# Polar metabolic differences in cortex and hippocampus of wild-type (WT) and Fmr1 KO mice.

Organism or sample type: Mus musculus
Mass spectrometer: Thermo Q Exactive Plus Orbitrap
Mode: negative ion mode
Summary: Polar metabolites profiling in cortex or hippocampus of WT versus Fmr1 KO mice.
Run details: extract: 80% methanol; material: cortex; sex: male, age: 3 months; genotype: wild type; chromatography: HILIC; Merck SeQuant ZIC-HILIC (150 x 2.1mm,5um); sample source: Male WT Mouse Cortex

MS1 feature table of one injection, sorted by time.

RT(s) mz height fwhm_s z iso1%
606 145.051 2.4e5 7 - -
606 83.024 2.3e5 6 - -
606 201.037 1.8e5 19 - -
606 299.015 1.7e5 17 1 8
606 263.475 1.3e5 17 - -
606 82.028 1.2e5 20 - -
606 108.019 1.1e5 9 - -
606 120.056 1.1e5 7 - -
606 337.078 9.6e4 15 - -
606 111.019 9.3e4 24 - -
606 193.035 8.6e4 20 - -
606 110.035 8.0e4 7 - -
606 397.080 7.3e4 14 - -
606 189.003 6.3e4 19 - -
606 282.522 5.3e4 7 - -
606 256.917 5.0e4 9 - -
606 156.935 5.0e4 6 - -
606 312.464 3.6e4 11 - -
606 186.113 3.1e4 10 - -
606 357.071 3.2e5 13 1 13
606 323.029 2.2e5 13 1 12
606 329.021 1.6e5 11 - -
606 529.956 6.0e4 17 - -
606 643.026 5.7e4 13 - -
606 537.042 3.2e4 11 - -
606 542.929 3.1e4 10 - -
608 285.019 2.3e5 13 - -
608 234.913 2.2e5 11 - -
608 325.520 1.6e5 21 2 27
608 141.018 1.4e5 17 - -
608 300.979 1.3e5 11 - -
608 252.924 1.2e5 12 - -
608 159.065 1.0e5 136 - -
608 146.024 9.3e4 409 - -
608 225.061 8.6e4 7 - -
608 97.028 6.9e4 14 - -
608 226.996 6.5e4 14 - -
608 312.172 6.3e4 21 - -
608 312.891 3.7e4 13 - -
608 272.000 3.0e5 13 - -
608 379.069 6.0e4 10 - -
608 308.978 6.0e4 13 - -
608 366.109 5.3e4 11 - -
609 367.105 2.0e5 10 - -
609 359.120 1.8e5 10 1 13
609 170.996 1.7e5 36 - -
609 99.007 1.6e5 19 - -
609 317.099 1.3e5 16 1 26
609 194.996 9.9e4 21 - -
609 113.023 7.3e4 23 - -
609 593.124 7.1e4 11 - -
609 235.013 6.7e4 13 - -
609 205.052 5.9e4 17 - -
609 361.007 5.2e4 7 - -
609 221.012 4.5e4 5 - -
609 397.068 4.2e4 10 - -
609 362.000 3.4e4 4 - -
609 318.989 3.2e4 16 - -
609 282.020 2.4e5 17 - -
609 349.054 7.3e4 35 - -
609 444.091 6.8e4 16 - -
609 340.203 4.2e4 20 - -
609 421.104 3.2e4 14 - -
611 75.007 2.1e5 16 - -
611 503.093 2.1e5 14 1 16
611 179.988 1.2e5 271 - -
611 179.048 1.0e5 7 - -
611 587.030 8.3e4 14 - -
611 362.996 7.9e4 10 - -
611 373.035 6.8e4 10 - -
611 175.946 6.0e4 14 - -
611 303.138 4.0e4 13 - -
611 97.149 3.4e4 7 - -
611 280.013 3.2e4 17 - -
611 661.104 3.0e4 13 - -
611 394.067 2.6e5 13 - -
611 323.079 7.8e4 13 - -
611 685.007 5.6e4 20 - -
611 368.108 4.0e4 10 - -
611 453.020 3.1e4 16 - -
612 473.082 3.0e5 13 1 15
612 189.051 2.2e5 17 - -
612 303.065 1.7e5 26 - -
612 309.506 1.1e5 17 - -
612 241.083 9.4e4 26 - -
612 286.070 8.3e4 10 - -
612 289.116 7.8e4 16 - -
612 283.030 7.0e4 15 - -
612 345.040 6.7e4 24 - -
612 359.032 6.4e4 15 - -
612 390.955 6.0e4 15 - -
612 540.994 5.9e4 10 - -
612 668.148 5.3e4 14 - -
612 480.972 5.0e4 10 - -
612 425.006 1.1e5 26 - -
612 623.134 4.5e4 14 - -
613 576.091 1.1e5 9 1 17
613 185.988 8.4e4 29 - -
613 533.103 7.3e4 14 - -
613 78.965 4.8e4 96 - -
613 423.023 4.8e4 9 - -
613 173.117 3.9e4 11 - -
613 262.226 3.6e4 11 - -
613 220.146 3.3e4 32 - -
614 461.027 2.7e5 27 1 20
614 357.000 1.9e5 60 - -
614 465.150 6.7e4 15 - -
614 519.994 6.1e4 21 1 41
614 325.072 3.8e4 5 - -
614 406.183 3.3e4 11 - -
615 742.070 2.0e5 23 1 32
615 129.038 7.3e4 30 - -
615 182.045 6.6e4 29 - -
615 75.771 5.5e4 26 - -
615 124.039 5.3e4 9 - -
615 186.989 4.0e4 23 - -
615 219.051 3.5e4 9 - -
615 154.946 3.3e4 6 - -
615 152.001 3.1e4 19 - -
615 629.275 1.9e5 29 1 38
616 393.008 1.1e5 14 - -
616 155.045 6.7e4 29 - -
616 164.071 6.3e4 14 - -
616 181.023 5.0e4 11 - -
616 579.987 5.0e4 23 - -
616 303.055 4.2e4 21 - -
616 389.043 3.5e4 24 - -
616 400.994 3.4e4 16 - -
616 203.103 3.3e4 6 - -
616 303.101 1.5e5 24 - -
616 482.010 1.2e5 21 1 17
616 362.075 7.3e4 16 - -
616 328.937 6.8e4 24 - -
616 494.128 3.8e4 15 - -
616 511.105 3.6e4 19 - -
616 422.087 3.3e4 24 - -
618 152.985 2.0e5 20 - -
618 615.260 1.9e5 27 - -
618 460.028 1.9e5 20 - -
618 481.050 1.8e5 17 1 21
618 384.033 1.6e5 19 1 13
618 182.996 1.4e5 20 - -
618 356.387 1.1e5 18 - -
618 643.291 9.4e4 26 - -
618 620.021 9.0e4 23 - -
618 195.991 5.9e4 20 - -
618 122.024 4.1e4 7 - -
618 100.984 3.5e4 9 - -
618 475.087 3.2e4 6 - -
619 725.110 2.0e5 16 - -
619 536.069 2.0e5 16 1 29
619 262.963 6.9e4 23 - -
619 285.060 5.6e4 5 - -
619 220.178 3.5e4 16 - -
619 303.112 3.2e4 5 - -
619 440.028 9.2e4 19 - -
621 109.039 3.2e5 6 - -
621 145.050 2.5e5 6 - -
621 132.056 2.2e5 6 - -
621 83.024 2.1e5 6 - -
621 90.008 1.2e5 153 - -
621 91.029 1.2e5 4 - -
621 131.034 1.1e5 12 - -
621 108.019 1.1e5 6 - -
621 157.051 1.0e5 6 - -
621 171.066 9.8e4 7 - -
621 601.244 9.1e4 27 - -
621 130.040 8.8e4 4 - -
621 120.056 8.2e4 7 - -
621 150.066 7.7e4 6 - -
621 93.008 7.2e4 4 - -
621 105.045 5.5e4 6 - -
621 156.066 4.9e4 26 - -
621 151.539 4.6e4 10 - -
621 747.092 4.5e4 10 - -
621 127.050 3.9e4 10 - -
621 569.239 9.8e4 25 - -
622 130.032 2.6e5 14 - -
622 282.085 1.3e5 20 - -
622 74.992 7.7e4 35 - -
622 616.263 6.4e4 32 - -
622 500.084 4.9e4 12 - -
622 302.011 4.8e4 20 - -
622 726.112 4.8e4 13 - -
622 644.294 3.6e4 26 - -
623 226.035 1.6e5 26 - -
623 286.070 7.3e4 14 - -
623 306.091 5.1e4 26 - -
624 666.142 2.4e5 19 1 29
624 244.046 5.1e4 14 - -
624 548.044 4.9e4 14 - -
625 151.037 3.0e5 16 - -
625 622.081 1.2e5 16 - -
625 80.964 6.1e4 6 - -
625 459.066 5.7e4 16 - -
625 688.124 4.3e4 15 - -
625 147.048 3.9e4 10 - -
625 121.518 3.8e4 10 - -
625 108.037 3.8e4 20 - -
625 425.081 2.1e5 20 1 14
625 380.015 1.6e5 26 - -
625 318.094 4.7e4 22 - -
626 130.032 2.7e5 7 - -
626 200.056 8.9e4 22 - -
626 129.042 3.8e4 7 - -
626 536.587 3.1e4 15 - -
627 491.082 9.3e4 19 - -
627 285.086 7.4e4 7 - -
627 356.722 4.2e4 13 - -
627 623.083 3.2e4 19 - -
628 213.143 4.0e4 19 - -
628 138.019 3.8e4 299 - -
628 164.115 3.3e4 103 - -
628 325.065 1.7e5 16 1 14
628 585.096 3.0e4 13 - -
629 96.008 2.5e5 10 - -
629 254.991 1.2e5 34 - -
629 402.011 1.5e5 17 - -
629 332.021 4.9e4 18 - -
629 513.022 3.7e4 17 - -
631 121.040 1.8e5 23 - -
631 423.042 9.0e4 13 - -
631 370.978 5.5e4 20 - -
631 535.117 4.2e4 17 - -
631 257.078 4.9e4 16 - -
632 109.039 2.7e5 9 - -
632 132.056 2.1e5 13 - -
632 83.024 1.6e5 6 - -
632 148.051 1.1e5 4 - -
632 122.035 1.1e5 4 - -
632 91.029 1.0e5 6 - -
632 136.051 9.6e4 7 - -
632 92.024 8.5e4 7 - -
632 163.061 8.4e4 9 - -
632 133.051 8.3e4 4 - -
632 121.051 8.2e4 12 - -
632 157.051 7.6e4 6 - -
632 134.035 7.5e4 7 - -
632 175.062 7.3e4 4 - -
632 130.040 7.1e4 12 - -
632 123.055 6.8e4 9 - -
632 150.066 5.4e4 9 - -
632 103.058 5.0e4 45 - -
632 110.035 5.0e4 7 - -
632 189.077 4.9e4 4 - -
632 82.040 4.9e4 13 - -
632 297.071 4.3e4 12 - -
632 203.056 4.1e4 27 - -
632 94.029 3.7e4 70 - -
632 154.061 3.6e4 22 - -
632 127.050 3.4e4 32 - -
632 144.056 3.2e4 6 - -
632 475.061 5.0e4 9 - -
634 445.014 1.1e5 25 - -
634 306.908 4.8e4 32 - -
634 261.008 3.1e4 30 - -
635 665.069 1.8e5 22 1 21
635 378.981 7.2e4 18 - -
636 501.042 6.3e4 13 - -
636 198.917 4.3e4 31 - -
637 243.062 8.0e4 15 1 17
637 332.031 8.0e4 23 2 22
637 416.966 5.6e4 25 - -
637 549.098 4.3e4 12 1 28
637 402.080 3.2e4 15 - -
639 304.079 9.9e4 16 - -
639 261.027 7.4e4 23 - -
639 414.977 6.1e4 13 - -
639 132.867 4.4e4 33 - -
640 234.913 1.1e5 28 - -
640 398.956 6.0e4 19 - -
640 312.891 4.8e4 27 - -
641 209.030 1.2e5 25 - -
641 281.004 6.2e4 20 - -
641 341.109 3.2e4 22 - -
642 519.052 1.8e5 15 1 15
642 374.986 8.2e4 15 - -
642 318.989 6.3e4 16 - -
642 252.924 5.6e4 29 - -
642 338.066 5.2e4 10 - -
642 457.051 5.1e4 12 - -
642 190.035 4.9e4 15 - -
642 214.996 4.7e4 17 - -
642 152.926 3.4e4 15 - -
642 103.998 3.0e4 6 - -
643 337.000 2.2e5 16 - -
643 613.034 4.9e4 14 1 25
643 566.106 4.3e4 17 - -
644 121.028 2.8e5 26 - -
644 80.964 7.0e4 12 - -
644 149.008 4.5e4 22 - -
644 99.044 3.3e4 23 - -
645 175.998 1.6e5 17 - -
645 518.085 1.3e5 16 - -
645 273.038 9.5e4 19 - -
645 313.004 6.5e4 18 - -
645 118.997 5.0e4 20 - -
645 427.005 7.0e4 13 - -
645 567.067 4.4e4 13 - -
645 352.021 3.5e4 22 - -
647 111.008 2.1e5 12 - -
647 90.970 1.2e5 61 - -
647 199.133 3.9e4 10 - -
647 611.186 4.4e4 12 - -
647 474.059 4.0e4 17 - -
648 165.040 1.9e5 25 - -
648 187.024 8.5e4 23 - -
648 74.992 8.0e4 16 - -
648 505.062 6.5e4 16 1 23
648 218.012 5.9e4 13 - -
648 143.034 5.2e4 25 - -
648 611.197 5.0e4 17 1 27
648 338.005 3.8e4 27 - -
648 228.051 3.1e4 17 - -
648 114.018 3.0e4 38 - -
648 306.568 3.0e4 16 - -
650 121.039 1.4e5 6 - -
650 156.935 1.1e5 17 - -
650 731.104 5.9e4 23 - -
650 226.002 3.7e4 14 - -
650 244.952 3.3e5 16 - -
650 334.958 4.5e4 13 - -
651 130.086 1.8e5 7 - -
651 322.930 1.6e5 16 - -
651 306.067 1.3e5 19 - -
651 148.963 1.0e5 15 - -
651 272.089 9.9e4 20 1 15
651 709.122 6.3e4 16 - -
651 304.061 5.6e4 20 - -
651 246.062 5.3e4 13 - -
651 615.145 4.1e4 15 1 26
651 100.984 3.8e4 48 - -
651 126.091 3.0e4 6 - -
651 667.065 1.8e5 23 1 40
651 649.100 6.5e4 15 1 30
651 400.907 3.5e4 14 1 33
652 226.941 2.6e5 26 - -
652 168.980 1.0e5 16 - -
652 308.978 7.4e4 25 - -
652 655.111 6.2e4 16 1 28
652 211.001 4.1e4 29 - -
652 206.030 3.8e4 17 - -
652 338.049 3.4e4 17 - -
652 110.035 3.1e4 12 - -
653 259.013 8.5e4 20 - -
654 687.107 8.7e4 20 - -
654 126.030 6.4e4 73 - -
654 329.028 5.0e4 13 - -
654 167.978 3.9e4 19 - -
654 333.029 3.6e4 20 - -
654 219.051 3.1e4 20 - -
654 611.105 4.8e4 12 - -
655 88.039 3.3e5 51 - -
655 293.534 5.5e4 16 - -
655 288.950 4.5e4 10 - -
657 130.086 2.2e5 10 - -
657 88.987 1.4e5 10 - -
657 85.028 1.4e5 9 - -
657 325.071 8.5e4 16 - -
657 229.046 2.2e5 29 - -
658 247.057 3.0e5 26 - -
658 87.007 2.7e5 6 - -
658 121.040 1.9e5 16 - -
658 324.919 5.6e4 19 - -
658 113.034 5.3e4 39 - -
658 328.044 5.1e4 19 - -
658 210.972 4.1e4 12 - -
658 302.065 4.0e4 15 - -
658 208.028 3.1e4 16 - -
660 107.035 1.2e5 10 - -
660 306.006 1.1e5 19 - -
660 91.029 4.2e4 9 - -
660 130.040 3.3e4 6 - -
661 85.028 2.1e5 4 - -
661 373.972 3.5e4 23 - -
661 248.060 3.2e4 23 - -
661 482.961 1.2e5 18 - -
663 143.107 2.6e5 9 - -
663 519.995 5.5e4 16 - -
663 463.999 1.4e5 15 - -
664 372.971 1.9e5 25 - -
664 293.997 1.1e5 25 - -
664 174.936 9.2e4 26 - -
664 561.978 7.7e4 17 - -
664 180.521 5.9e4 17 - -
664 339.992 5.3e4 22 1 29
664 404.044 5.1e4 25 1 21
664 190.933 4.8e4 13 - -
664 371.974 4.7e4 24 - -
664 110.999 3.9e4 148 - -
664 885.043 3.4e4 12 - -
664 463.986 1.0e5 19 - -
664 450.948 3.2e4 23 1 34
666 191.010 2.1e5 13 - -
666 113.060 3.2e4 103 - -
667 115.075 3.0e5 44 - -
667 130.086 2.2e5 60 1 11
667 191.007 8.4e4 15 - -
667 194.936 6.5e4 15 - -
667 154.998 5.5e4 25 - -
